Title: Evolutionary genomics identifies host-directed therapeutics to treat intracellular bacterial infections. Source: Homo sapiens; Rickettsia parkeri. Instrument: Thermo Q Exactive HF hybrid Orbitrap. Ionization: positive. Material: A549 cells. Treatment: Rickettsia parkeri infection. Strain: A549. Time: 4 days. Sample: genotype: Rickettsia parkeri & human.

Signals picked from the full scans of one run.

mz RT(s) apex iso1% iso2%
333.1054 502 2.8e5 - -
227.1002 502 2.5e5 - -
288.1552 502 2.3e5 - -
362.1379 503 7.0e5 18 -
863.9598 503 3.9e5 87 -
326.1821 503 3.3e5 - -
383.1900 503 3.2e5 - -
290.1710 503 2.3e5 - -
426.7631 503 2.3e5 - -
427.2656 503 2.5e5 64 -
114.0662 504 1.6e6 - -
106.0863 504 1.2e6 - -
456.3179 504 1.2e6 23 -
257.1732 504 6.5e5 - -
393.2495 504 6.2e5 21 -
269.1129 504 5.8e5 - -
648.3491 504 2.9e5 50 -
471.2558 504 2.6e5 - -
246.1559 504 2.4e5 - -
302.1361 504 5.5e5 - -
258.1100 504 4.6e5 - -
422.1056 505 2.4e6 18 6
401.2142 505 9.4e5 - -
459.1821 505 7.9e5 20 -
562.1911 505 6.9e5 26 -
101.5312 505 6.5e5 - -
262.1761 505 3.1e5 - -
198.1765 505 2.3e5 - -
789.2744 505 2.6e6 32 10
222.0971 505 2.0e6 8 -
204.0866 505 1.4e6 - -
74.0964 505 1.1e6 - -
366.1393 505 9.7e5 17 -
629.2874 505 7.6e5 28 -
186.0760 505 5.0e5 - -
101.5333 505 4.5e5 - -
651.2690 505 4.1e5 - -
96.0444 505 3.1e5 - -
180.0866 505 2.8e5 - -
257.6750 505 2.3e5 - -
268.1266 506 1.1e6 13 -
138.0549 506 7.8e5 12 -
526.0907 506 3.8e5 - -
758.7067 506 3.7e5 - -
757.7045 506 8.3e5 94 -
214.0800 506 7.4e5 - -
144.0655 506 3.7e5 - -
214.0773 506 7.4e5 - -
77.0390 506 4.0e5 - -
214.1051 506 3.6e5 - -
264.1012 506 2.6e5 - -
162.0760 507 1.2e6 7 -
365.1051 507 3.6e5 16 -
284.1841 507 3.1e5 31 -
360.1497 507 2.6e5 - -
147.0764 507 2.4e5 - -
100.0757 507 2.1e6 6 -
310.1395 508 2.5e6 15 -
74.0964 508 1.1e6 6 -
64.0159 508 1.0e6 - -
252.1440 508 6.0e5 - -
387.2713 508 4.8e5 24 -
241.6579 508 3.6e5 30 -
300.1551 508 2.7e5 - -
214.0315 508 2.7e5 - -
339.1639 508 2.5e5 - -
214.1087 508 2.2e5 - -
106.0863 508 1.2e6 - -
341.1817 508 7.3e5 - -
332.1214 508 6.6e5 13 -
416.2863 508 3.5e5 28 -
316.1502 508 3.4e5 14 -
265.0895 508 4.2e5 - -
577.0026 508 2.8e5 - -
93.0738 509 2.8e6 - -
274.1396 509 1.0e6 11 -
213.0844 509 6.2e5 - -
267.0951 509 5.0e5 - -
164.9299 509 4.2e5 - -
61.2772 509 3.4e5 - -
610.3296 509 2.6e5 41 -
90.9767 509 2.4e5 - -
61.2782 509 2.4e5 - -
262.9069 509 2.8e5 - -
287.2440 510 4.5e5 12 -
214.0737 510 2.6e5 - -
93.0740 510 1.6e6 - -
577.3369 510 2.7e5 - -
100.0757 511 2.0e6 - -
375.2387 511 9.3e5 22 -
373.2080 511 7.8e5 21 -
474.2671 511 5.1e5 21 -
418.2093 511 4.9e5 - -
229.1182 511 4.0e5 - -
316.0440 511 2.6e5 - -
218.0672 511 1.1e6 - -
459.9610 511 2.9e5 80 -
141.9586 511 2.4e5 - -
214.1010 511 6.5e5 - -
557.2460 511 5.1e5 - -
